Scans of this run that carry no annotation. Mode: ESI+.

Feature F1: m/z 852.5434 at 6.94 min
- 145.085/13
- 146.089/20
- 175.136/20
- 212.833/17
- 233.145/19
- 247.111/15
- 281.839/15
- 306.979/25
- 397.338/16
- 408.739/13
- 415.255/25
- 456.524/11
- 525.176/12
- 689.448/13
- 759.509/13
- 790.442/13
- 805.503/47
- 807.544/24
- 808.537/15
- 809.101/14
- 847.221/13
- 852.532/100

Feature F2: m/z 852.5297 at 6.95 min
- 231.110/28
- 248.185/13
- 248.901/15
- 250.098/13
- 286.160/13
- 428.659/11
- 442.747/16
- 448.829/10
- 550.101/14
- 564.820/14
- 581.086/11
- 587.290/13
- 605.766/13
- 675.211/10
- 704.680/13
- 761.536/13
- 764.488/10
- 805.533/33
- 806.542/20
- 808.491/12
- 837.021/10
- 852.537/100

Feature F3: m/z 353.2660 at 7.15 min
- 77.004/7
- 99.067/11
- 100.059/8
- 121.068/15
- 131.974/10
- 152.107/9
- 153.129/10
- 217.080/9
- 218.079/9
- 231.218/7
- 235.125/10
- 290.886/7
- 310.319/10
- 313.290/23
- 331.305/24
- 332.309/27
- 336.294/7
- 338.341/23
- 349.315/20
- 351.186/8
- 351.260/8
- 353.269/100

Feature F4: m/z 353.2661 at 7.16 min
- 77.003/7
- 89.041/7
- 115.057/10
- 117.071/16
- 131.083/10
- 141.110/7
- 152.100/9
- 153.100/7
- 154.108/9
- 159.104/8
- 220.103/9
- 237.129/9
- 245.006/7
- 247.205/13
- 293.231/13
- 304.161/7
- 313.284/24
- 331.300/96
- 334.309/7
- 349.313/12
- 351.324/10
- 353.262/100

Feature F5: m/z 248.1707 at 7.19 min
- 124.088/100
- 125.087/15
- 131.008/13
- 148.083/13
- 189.110/6
- 212.142/20
- 221.146/7

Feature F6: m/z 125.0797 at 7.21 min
- 102.940/100
- 102.969/67

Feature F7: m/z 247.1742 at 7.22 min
- 107.969/6
- 109.075/6
- 124.087/100
- 148.091/15
- 165.114/9
- 189.111/10
- 212.136/7
- 214.146/11
- 233.039/5

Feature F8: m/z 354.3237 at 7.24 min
- 75.027/20
- 77.003/9
- 82.073/11
- 95.083/10
- 107.049/9
- 116.060/9
- 117.070/14
- 131.088/10
- 143.104/8
- 148.088/8
- 177.165/7
- 257.227/11
- 312.277/8
- 313.287/18
- 331.304/100
- 332.303/17
- 338.344/11
- 350.315/9
- 354.325/39

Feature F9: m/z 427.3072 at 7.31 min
- 119.085/79
- 133.101/100
- 204.011/69
- 265.837/90
- 387.269/79
- 399.278/65

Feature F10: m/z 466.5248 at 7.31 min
- 85.102/82
- 89.062/100
- 90.975/67
- 133.089/47
- 153.095/87
- 168.061/67
- 187.033/85
- 227.203/82
- 239.145/62
- 240.203/55
- 243.285/70
- 284.821/47
- 312.181/47
- 422.353/47
- 445.059/67
- 456.843/62
- 464.346/50

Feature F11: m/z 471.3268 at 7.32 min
- 117.092/7
- 205.049/4
- 207.025/9
- 225.218/7
- 303.237/9
- 349.138/6
- 417.145/11
- 468.539/6
- 471.331/100

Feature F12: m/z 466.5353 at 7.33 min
- 101.099/9
- 205.192/5
- 239.149/10
- 257.114/9
- 322.839/10
- 332.162/7
- 346.784/7
- 421.332/7
- 423.294/9
- 440.853/6
- 447.235/17
- 466.533/100

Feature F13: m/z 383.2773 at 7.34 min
- 87.045/6
- 143.008/6
- 161.132/8
- 258.965/8
- 315.177/7
- 339.800/7
- 381.329/26
- 383.276/100

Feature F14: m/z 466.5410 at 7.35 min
- 89.060/11
- 107.088/8
- 130.071/7
- 203.138/7
- 227.042/9
- 239.150/7
- 268.087/8
- 333.190/8
- 419.344/6
- 432.808/7
- 447.215/5
- 464.354/8
- 466.537/100

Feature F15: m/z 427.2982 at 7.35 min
- 286.978/6
- 301.139/5
- 399.141/5
- 402.765/7
- 410.300/7
- 425.495/5
- 427.303/100

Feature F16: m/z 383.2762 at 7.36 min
- 80.946/5
- 95.087/10
- 118.076/13
- 123.115/6
- 148.082/7
- 168.141/7
- 257.185/5
- 282.283/6
- 324.259/6
- 381.224/12
- 383.273/100

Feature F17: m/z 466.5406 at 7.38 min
- 85.101/44
- 89.058/56
- 133.081/41
- 162.901/44
- 173.120/67
- 235.131/30
- 239.145/100
- 385.065/48
- 386.735/50
- 421.352/30
- 449.840/42
- 451.323/41

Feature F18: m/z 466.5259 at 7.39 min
- 89.061/49
- 133.086/61
- 154.048/57
- 177.109/47
- 192.948/55
- 223.106/43
- 239.151/100
- 240.148/59
- 271.232/45
- 282.812/35
- 298.797/39
- 302.830/67
- 324.791/45
- 387.213/41
- 422.737/39
- 441.735/31
- 464.185/86
- 464.532/55

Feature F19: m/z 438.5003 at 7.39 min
- 98.982/100
- 176.952/32
- 184.890/46
- 205.193/68
- 219.108/68
- 296.136/54
- 317.239/40
- 320.185/42
- 400.317/66
- 436.290/38

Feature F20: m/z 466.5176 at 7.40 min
- 89.059/47
- 133.088/100
- 236.988/50
- 283.175/85
- 302.816/43
- 399.399/62
- 405.195/55
- 421.350/100
- 424.723/57

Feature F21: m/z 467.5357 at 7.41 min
- 109.101/24
- 117.094/14
- 133.086/11
- 162.905/13
- 168.971/12
- 217.048/12
- 239.150/23
- 347.045/9
- 421.345/9
- 427.445/18
- 465.567/11
- 467.540/100

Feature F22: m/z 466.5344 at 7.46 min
- 89.063/10
- 117.092/7
- 139.047/4
- 149.134/5
- 233.170/8
- 239.152/9
- 284.191/8
- 316.001/7
- 325.143/5
- 375.163/4
- 381.320/7
- 464.326/6
- 466.533/100

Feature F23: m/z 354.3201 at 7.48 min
- 77.005/47
- 79.026/7
- 93.020/7
- 111.115/13
- 113.079/10
- 117.073/16
- 129.069/8
- 147.082/8
- 154.093/8
- 190.897/9
- 277.218/8
- 288.243/7
- 295.285/8
- 311.826/9
- 313.295/9
- 331.304/100
- 332.306/33
- 333.286/9
- 337.197/7
- 338.343/15
- 350.318/7
- 354.316/35

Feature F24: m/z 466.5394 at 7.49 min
- 175.130/5
- 214.261/7
- 243.288/5
- 252.817/4
- 264.897/4
- 283.168/5
- 426.207/5
- 455.827/8
- 464.180/4
- 464.319/6
- 466.534/100

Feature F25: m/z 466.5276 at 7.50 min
- 167.064/50
- 240.158/50
- 242.278/35
- 287.207/33
- 312.816/52
- 345.243/40
- 407.212/100
- 410.230/33
- 451.347/56
- 464.344/48

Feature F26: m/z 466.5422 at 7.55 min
- 105.073/5
- 166.047/6
- 268.002/5
- 385.733/10
- 449.234/4
- 457.507/6
- 464.471/5
- 466.536/100

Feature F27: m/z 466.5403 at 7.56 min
- 180.975/4
- 382.295/5
- 447.099/5
- 449.346/6
- 451.397/6
- 466.537/100

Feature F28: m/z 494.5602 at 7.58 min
- 83.021/6
- 137.008/5
- 200.931/3
- 284.806/4
- 375.932/4
- 378.826/4
- 429.069/5
- 465.372/4
- 492.557/3
- 494.565/100

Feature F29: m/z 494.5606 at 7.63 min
- 175.147/8
- 194.862/9
- 280.740/8
- 298.947/5
- 302.375/8
- 321.175/8
- 327.188/6
- 491.355/9
- 491.537/5
- 492.560/7
- 494.564/100

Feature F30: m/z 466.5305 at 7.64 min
- 90.977/3
- 101.061/4
- 214.247/3
- 242.289/3
- 268.149/2
- 270.311/3
- 297.137/3
- 301.039/4
- 421.351/3
- 424.880/2
- 464.524/3
- 466.534/100

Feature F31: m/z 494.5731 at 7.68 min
- 83.085/6
- 116.076/8
- 120.083/10
- 282.812/9
- 337.060/12
- 411.097/10
- 492.554/6
- 494.568/100

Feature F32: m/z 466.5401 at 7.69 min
- 177.110/5
- 196.998/6
- 239.151/4
- 242.283/5
- 263.033/3
- 302.065/5
- 362.721/4
- 464.368/3
- 464.499/4
- 466.534/100

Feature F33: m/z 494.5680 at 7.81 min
- 98.981/9
- 203.124/5
- 255.172/4
- 282.813/3
- 332.697/6
- 333.149/6
- 385.230/4
- 412.174/6
- 494.565/100

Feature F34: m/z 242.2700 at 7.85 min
- 79.055/67
- 119.988/100
- 236.874/72
- 239.917/97

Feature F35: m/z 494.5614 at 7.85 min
- 133.087/6
- 144.109/6
- 145.101/4
- 153.105/8
- 154.090/7
- 220.903/4
- 233.175/7
- 303.787/4
- 324.247/5
- 441.377/6
- 475.396/3
- 492.518/4
- 494.566/100

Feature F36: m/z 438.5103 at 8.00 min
- 98.982/62
- 184.162/59
- 227.209/68
- 229.009/100
- 229.993/71
- 269.036/68
- 293.853/53
- 326.039/53
- 400.801/76
- 423.210/56
- 423.247/62
- 424.020/71
- 436.067/59
- 436.279/65

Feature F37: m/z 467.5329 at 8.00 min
- 108.089/78
- 187.148/72
- 242.286/100
- 390.742/62
- 407.272/81
- 445.755/53
- 463.110/62
- 465.311/66
- 465.856/53

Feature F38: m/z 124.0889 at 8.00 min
- 96.079/7
- 124.086/100

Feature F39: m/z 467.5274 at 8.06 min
- 93.071/56
- 176.926/81
- 239.150/100
- 242.280/56
- 289.006/53
- 319.859/66
- 406.344/50
- 407.233/66
- 421.335/59
- 459.051/56
- 462.453/62
- 463.103/66
- 465.283/78
- 465.521/88

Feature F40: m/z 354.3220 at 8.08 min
- 76.027/11
- 77.003/9
- 93.036/9
- 99.063/8
- 101.043/8
- 114.080/8
- 117.076/12
- 141.162/12
- 145.104/9
- 147.085/13
- 153.097/9
- 173.139/14
- 195.138/10
- 221.152/9
- 295.292/10
- 313.289/32
- 314.292/14
- 331.303/100
- 332.300/22
- 333.306/8
- 349.309/9
- 354.319/98

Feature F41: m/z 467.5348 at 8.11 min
- 291.355/13
- 316.824/7
- 377.326/4
- 421.348/8
- 463.005/5
- 467.536/100

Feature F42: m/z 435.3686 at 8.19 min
- 87.040/10
- 98.983/100
- 100.989/7
- 171.088/13
- 180.980/9
- 194.990/8
- 196.003/6
- 197.015/12
- 212.993/6
- 214.252/8
- 214.976/8
- 227.187/10
- 229.003/9
- 230.976/8
- 267.167/9
- 269.094/9
- 271.156/7
- 300.077/7
- 319.665/10
- 357.219/7
- 432.259/5
- 433.302/21

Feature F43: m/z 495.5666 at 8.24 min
- 162.093/8
- 185.153/6
- 190.072/6
- 236.989/7
- 242.243/7
- 242.280/6
- 282.819/7
- 299.064/6
- 435.357/5
- 437.193/6
- 452.026/4
- 478.414/8
- 480.410/6
- 490.913/8
- 492.540/5
- 495.569/100

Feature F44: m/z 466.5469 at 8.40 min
- 164.921/44
- 205.196/29
- 227.196/42
- 242.283/100
- 284.180/29
- 284.814/31
- 300.079/49
- 328.098/47
- 384.738/36
- 461.429/35
- 464.420/42

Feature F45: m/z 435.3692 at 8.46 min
- 87.040/5
- 98.984/100
- 116.993/7
- 117.089/10
- 140.012/5
- 147.117/7
- 149.024/7
- 179.993/8
- 198.011/12
- 202.254/8
- 210.997/6
- 214.985/5
- 228.999/16
- 311.097/6
- 317.240/8
- 376.394/9
- 379.216/6
- 416.216/6
- 433.298/38

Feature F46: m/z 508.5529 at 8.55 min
- 95.087/8
- 135.114/4
- 146.062/7
- 229.114/11
- 239.139/8
- 256.263/6
- 281.280/6
- 283.254/6
- 285.301/6
- 329.010/8
- 339.148/5
- 345.986/6
- 348.245/4
- 465.377/7
- 505.331/4
- 506.344/5
- 506.531/5
- 508.550/100

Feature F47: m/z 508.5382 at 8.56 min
- 89.059/5
- 108.090/7
- 117.093/9
- 133.091/5
- 135.104/5
- 175.130/8
- 176.139/5
- 197.093/4
- 256.263/5
- 258.162/5
- 273.160/6
- 282.295/4
- 285.322/4
- 323.003/5
- 383.368/4
- 385.800/6
- 431.251/4
- 451.232/4
- 465.387/4
- 505.337/7
- 506.563/14
- 508.546/100

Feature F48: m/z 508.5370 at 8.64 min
- 127.091/65
- 240.876/56
- 253.264/44
- 256.242/47
- 256.269/100
- 257.272/58
- 258.726/40
- 268.299/47
- 284.294/74
- 311.162/42
- 319.211/72
- 360.758/40
- 377.728/44
- 506.577/49

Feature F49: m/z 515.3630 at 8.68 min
- 81.029/7
- 99.084/15
- 122.105/7
- 129.055/7
- 158.994/7
- 168.915/8
- 188.904/7
- 190.902/7
- 192.105/9
- 259.946/8
- 318.195/7
- 325.160/6
- 512.491/15
- 513.334/7
- 513.410/6
- 513.490/6
- 515.356/100

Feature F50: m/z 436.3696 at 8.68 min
- 95.086/8
- 98.985/100
- 113.135/6
- 116.993/11
- 137.074/7
- 179.001/5
- 183.958/6
- 198.995/6
- 211.988/12
- 214.009/14
- 216.987/6
- 228.998/9
- 230.001/12
- 269.084/7
- 318.091/6
- 319.204/5
- 323.173/9
- 359.127/9
- 425.021/8
- 434.303/13

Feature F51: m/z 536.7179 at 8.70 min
- 81.030/8
- 87.044/8
- 135.099/10
- 169.001/8
- 223.062/9
- 233.183/14
- 281.295/37
- 282.218/11
- 282.277/100
- 283.280/26
- 291.211/10
- 299.301/7
- 351.257/9
- 364.193/10
- 366.143/11
- 371.097/7
- 373.094/7
- 465.450/8
- 469.758/10
- 499.015/8
- 534.361/11
- 534.553/17

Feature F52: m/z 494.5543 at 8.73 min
- 85.103/46
- 98.984/55
- 119.084/35
- 133.086/57
- 209.044/40
- 229.121/48
- 261.164/40
- 283.148/49
- 340.750/37
- 367.174/35
- 368.807/31
- 375.211/40
- 377.201/31
- 382.163/32
- 437.277/31
- 440.324/42
- 441.707/45
- 448.660/48
- 463.275/32
- 491.536/38
- 492.290/63
- 492.540/100

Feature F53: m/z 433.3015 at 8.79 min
- 98.984/100
- 151.148/6
- 176.988/6
- 179.002/20
- 180.983/6
- 194.997/8
- 195.999/10
- 202.007/7
- 213.008/14
- 214.984/16
- 229.005/9
- 230.997/6
- 281.102/6
- 287.092/6
- 291.196/6
- 301.099/9
- 323.171/9
- 355.260/7
- 377.177/7
- 431.162/5
- 431.294/6
- 433.295/50

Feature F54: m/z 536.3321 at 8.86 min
- 117.091/17
- 223.068/8
- 232.992/7
- 233.179/7
- 246.028/8
- 252.988/6
- 253.039/13
- 255.251/6
- 282.282/100
- 283.284/23
- 284.302/9
- 299.299/14
- 309.110/9
- 327.117/10
- 356.079/11
- 365.174/14
- 367.141/6
- 421.242/21
- 477.281/6
- 478.293/8
- 499.282/6
- 534.516/6

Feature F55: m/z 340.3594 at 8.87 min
- 86.062/31
- 100.079/43
- 100.111/33
- 102.090/31
- 111.021/24
- 111.079/45
- 113.093/33
- 123.056/25
- 125.093/28
- 139.117/32
- 170.150/37
- 206.138/20
- 212.206/29
- 219.021/49
- 313.779/19
- 338.343/100

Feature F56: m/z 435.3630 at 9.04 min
- 85.101/3
- 98.101/3
- 98.985/100
- 99.117/3
- 105.065/3
- 116.977/5
- 116.993/10
- 157.118/3
- 176.064/3
- 177.162/3
- 180.998/3
- 182.871/4
- 207.133/5
- 213.006/3
- 267.056/4
- 267.167/7
- 268.183/3
- 394.992/4
- 420.348/3
- 432.298/2
- 433.301/4
- 433.357/5

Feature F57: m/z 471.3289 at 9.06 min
- 90.964/8
- 140.071/11
- 171.041/8
- 233.130/9
- 262.912/6
- 272.082/9
- 283.974/6
- 364.063/9
- 423.333/6
- 425.127/8
- 426.296/6
- 468.553/38
- 471.328/100

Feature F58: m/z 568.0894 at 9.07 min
- 87.044/2
- 117.092/4
- 148.831/1
- 175.133/2
- 255.829/1
- 279.170/1
- 281.294/15
- 282.279/100
- 283.283/25
- 284.286/2
- 299.306/22
- 300.303/4
- 309.332/14
- 310.311/98
- 311.311/24
- 312.317/7
- 327.334/10
- 328.337/5
- 557.496/1
- 565.470/2
- 565.566/71
- 566.567/39

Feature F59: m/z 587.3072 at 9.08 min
- 81.031/100
- 137.106/54
- 158.126/43
- 181.957/42
- 206.879/46
- 266.929/38
- 283.258/32
- 307.949/32
- 309.302/28
- 313.205/34
- 329.953/48
- 332.937/42
- 390.250/37
- 394.985/32
- 413.971/46
- 477.177/31
- 538.016/28
- 558.011/28
- 563.351/38
- 584.582/40
- 585.406/38
- 585.448/49

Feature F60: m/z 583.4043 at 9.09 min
- 87.046/69
- 117.057/40
- 117.085/43
- 175.123/43
- 176.138/44
- 177.116/37
- 197.063/41
- 233.168/47
- 246.923/41
- 247.976/33
- 282.280/100
- 311.310/32
- 357.242/35
- 372.887/35
- 395.976/36
- 424.257/32
- 445.285/39
- 487.324/44
- 505.340/45
- 516.329/35
- 560.774/48
- 562.273/47

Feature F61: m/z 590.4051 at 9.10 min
- 87.042/3
- 115.074/4
- 125.056/3
- 146.089/3
- 175.138/4
- 242.281/3
- 247.966/4
- 270.979/4
- 287.028/2
- 303.793/4
- 310.312/4
- 311.319/4
- 371.158/3
- 488.414/5
- 491.124/4
- 557.920/5
- 587.439/4
- 587.544/100
- 588.323/4
- 588.392/3
- 588.552/51
- 588.898/7

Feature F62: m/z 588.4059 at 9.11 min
- 87.055/21
- 115.072/22
- 138.052/22
- 154.084/23
- 163.089/20
- 192.019/24
- 200.122/34
- 205.999/28
- 215.143/38
- 234.157/20
- 247.158/33
- 286.955/23
- 287.944/17
- 310.311/16
- 313.177/16
- 331.964/16
- 363.069/17
- 391.987/18
- 415.735/20
- 419.309/25
- 586.053/100
- 586.451/25

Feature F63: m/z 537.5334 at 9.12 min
- 91.057/12
- 134.016/9
- 163.897/8
- 175.130/8
- 204.040/9
- 233.169/8
- 266.275/8
- 281.297/35
- 282.280/100
- 283.260/10
- 283.286/13
- 284.255/8
- 299.307/34
- 311.293/12
- 329.073/8
- 356.067/10
- 372.171/8
- 374.095/10
- 434.252/9
- 475.406/8
- 535.563/15
- 537.538/66

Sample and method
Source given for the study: Homo sapiens
Acquired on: maXis
Study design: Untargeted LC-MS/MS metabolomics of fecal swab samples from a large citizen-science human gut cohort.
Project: AmericanGut3K dataset
Keywords: Fecal
